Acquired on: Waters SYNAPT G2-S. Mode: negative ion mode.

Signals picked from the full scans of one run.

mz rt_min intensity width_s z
406.849 12.68 3.5e2 104 -
560.798 12.68 3.5e2 84 -
128.036 12.68 3.4e2 48 -
220.955 12.68 2.6e2 61 -
797.739 12.68 1.9e2 36 -
157.012 12.76 8.3e2 104 -
213.015 12.76 8.0e2 133 -
515.126 12.76 5.0e2 48 -
314.166 12.76 4.9e2 52 -
271.064 12.76 4.0e2 64 -
280.896 12.76 2.5e2 36 -
172.940 12.76 2.3e2 20 -
136.892 12.82 1.4e3 109 -
447.142 12.82 4.1e2 56 -
377.161 12.82 3.9e2 28 -
196.024 12.82 3.9e2 44 -
142.996 12.82 2.5e2 132 -
340.865 12.82 1.8e2 33 -
448.831 12.87 3.1e2 23 -
392.876 12.87 3.0e2 48 -
683.051 12.87 2.8e2 28 -
197.964 12.87 2.5e2 56 -
321.210 12.95 1.2e3 44 1
183.012 12.95 9.8e2 53 -
425.257 12.95 4.4e2 31 -
132.900 12.95 3.3e2 28 -
180.924 12.95 3.1e2 121 -
182.920 12.95 2.6e2 93 -
369.128 13.01 3.4e2 36 -
501.847 13.01 2.0e2 48 -
136.892 13.09 1.2e3 28 -
515.130 13.09 4.7e2 40 -
209.079 13.09 4.2e2 28 -
168.989 13.09 3.6e2 12 -
401.922 13.09 2.5e2 28 -
615.064 13.09 1.4e2 40 -
135.895 13.15 5.8e2 132 -
644.760 13.15 4.5e2 25 -
349.909 13.15 3.8e2 23 -
531.102 13.15 3.5e2 45 -
574.778 13.15 2.2e2 36 -
280.907 13.23 1.3e3 63 -
432.854 13.23 1.1e3 84 -
584.802 13.23 9.0e2 121 -
814.768 13.23 7.7e2 15 -
351.220 13.23 7.3e2 23 -
516.817 13.23 7.0e2 36 -
816.772 13.23 6.8e2 15 -
738.752 13.23 6.5e2 28 -
696.774 13.23 6.1e2 32 -
254.906 13.23 5.8e2 112 -
558.800 13.23 5.6e2 96 -
670.767 13.23 4.9e2 35 -
364.869 13.23 4.4e2 71 -
333.936 13.23 4.4e2 15 -
599.091 13.23 4.3e2 20 -
794.710 13.23 4.0e2 71 -
847.723 13.23 3.7e2 28 -
256.903 13.23 2.9e2 124 -
738.801 13.23 2.2e2 20 -
768.702 13.23 2.1e2 63 -
798.707 13.23 1.7e2 40 -
144.045 13.23 1.6e2 125 -
830.748 13.28 1.6e3 12 -
736.750 13.28 1.3e3 25 -
730.816 13.28 1.1e3 15 -
773.791 13.28 1.1e3 20 -
196.947 13.28 1.0e3 127 -
526.854 13.28 1.0e3 24 -
542.828 13.28 1.0e3 28 -
806.740 13.28 1.0e3 15 -
129.976 13.28 9.6e2 84 -
820.715 13.28 9.4e2 20 -
621.848 13.28 8.8e2 15 -
390.880 13.28 8.2e2 68 -
401.912 13.28 8.1e2 12 -
334.921 13.28 7.9e2 15 -
570.828 13.28 7.7e2 15 -
628.785 13.28 7.5e2 15 -
538.884 13.28 7.4e2 12 -
626.788 13.28 7.2e2 88 -
668.766 13.28 6.9e2 37 -
806.785 13.28 6.7e2 12 -
474.839 13.28 6.5e2 80 -
418.880 13.28 6.5e2 15 -
265.950 13.28 6.5e2 20 -
654.790 13.28 6.5e2 20 -
485.873 13.28 6.2e2 20 -
822.757 13.28 5.8e2 12 -
833.791 13.28 5.4e2 32 -
544.827 13.28 5.3e2 20 -
822.717 13.28 4.7e2 28 -
752.723 13.28 4.7e2 20 -
476.839 13.28 4.0e2 20 -
502.840 13.28 3.5e2 23 -
781.778 13.28 3.1e2 12 -
393.171 13.28 3.0e2 28 -
518.818 13.28 2.9e2 52 -
796.757 13.28 2.9e2 24 -
263.877 13.34 6.0e2 112 -
114.989 13.42 8.3e2 28 -
136.863 13.48 6.3e2 32 -
258.916 13.48 5.6e2 28 -
114.934 13.56 1.5e3 13 -
184.876 13.56 1.2e3 13 -
186.875 13.56 5.0e2 25 -
136.909 13.56 2.3e2 28 -
126.881 13.56 1.8e2 25 -
240.910 13.62 8.6e2 20 -
149.995 13.62 8.1e2 43 -
185.884 13.62 7.6e2 33 -
217.861 13.62 6.7e2 23 -
224.061 13.62 6.5e2 16 -
166.910 13.62 5.9e2 44 -
329.838 13.62 3.7e2 23 -
210.949 13.62 2.7e2 80 -
408.815 13.62 2.6e2 15 -
401.835 13.62 2.2e2 36 -
231.872 13.62 1.8e2 36 -
263.865 13.70 1.1e3 20 -
135.902 13.70 8.1e2 28 -
482.809 13.70 6.1e2 33 -
250.839 13.70 3.1e2 28 -
379.820 13.70 2.9e2 24 -
238.077 13.70 2.4e2 16 -
563.832 13.70 2.2e2 20 -
307.855 13.75 1.4e3 36 1
488.827 13.75 1.2e3 36 1
167.918 13.75 1.2e3 40 -
278.853 13.75 1.0e3 33 -
143.935 13.75 9.7e2 40 -
359.871 13.75 7.4e2 40 -
117.936 13.75 7.0e2 48 -
323.854 13.75 7.0e2 48 -
225.897 13.75 6.7e2 28 -
218.868 13.75 6.6e2 28 -
206.972 13.75 6.0e2 41 -
191.936 13.75 5.9e2 23 -
427.858 13.75 5.6e2 28 -
342.824 13.75 5.3e2 28 -
418.844 13.75 5.3e2 33 -
618.785 13.75 5.2e2 24 -
443.831 13.75 5.1e2 16 -
391.841 13.75 5.1e2 59 -
495.738 13.75 4.9e2 23 -
407.814 13.75 4.3e2 24 -
279.856 13.75 4.1e2 48 -
190.874 13.75 4.1e2 24 -
339.827 13.75 4.1e2 31 -
550.800 13.75 4.0e2 28 -
241.904 13.75 3.6e2 48 -
149.928 13.75 3.0e2 24 -
659.707 13.75 2.4e2 15 -
498.785 13.75 2.4e2 35 -
197.911 13.75 2.3e2 15 -
447.812 13.75 2.1e2 36 -
560.793 13.75 1.8e2 51 -
384.825 13.75 1.8e2 35 -
240.904 13.81 1.2e3 60 -
317.880 13.81 1.2e3 80 -
294.829 13.81 1.0e3 24 -
291.883 13.81 9.0e2 43 -
350.857 13.81 8.2e2 24 -
237.907 13.81 8.0e2 44 -
211.908 13.81 7.9e2 56 -
443.862 13.81 6.0e2 48 -
459.830 13.81 5.4e2 44 -
395.779 13.81 5.0e2 33 -
152.923 13.81 4.3e2 52 -
456.789 13.81 4.0e2 20 -
506.770 13.81 3.8e2 24 -
486.787 13.81 3.8e2 20 -
375.841 13.81 3.7e2 33 -
388.802 13.81 3.6e2 33 -
378.779 13.81 3.3e2 15 -
247.892 13.81 3.1e2 48 -
354.834 13.81 3.1e2 36 -
416.845 13.81 3.0e2 36 -
576.757 13.81 2.8e2 35 -
514.787 13.81 2.7e2 23 -
260.861 13.81 2.7e2 28 -
500.782 13.81 2.6e2 41 -
324.859 13.81 2.6e2 20 -
197.902 13.81 2.4e2 48 -
595.802 13.81 2.4e2 51 -
318.878 13.81 2.4e2 28 -
234.863 13.81 2.0e2 28 -
161.926 13.89 9.1e2 39 -
556.814 13.89 6.0e2 31 -
233.931 13.89 6.0e2 28 -
605.753 13.89 5.3e2 28 -
290.886 13.89 5.0e2 28 -
241.900 13.89 4.3e2 67 -
422.824 13.89 3.8e2 21 -
241.881 13.89 3.7e2 28 -
307.888 13.89 3.6e2 67 -
531.754 13.89 3.4e2 35 -
624.802 13.89 2.3e2 44 -
188.933 13.89 2.2e2 31 -
644.741 13.89 2.1e2 39 -
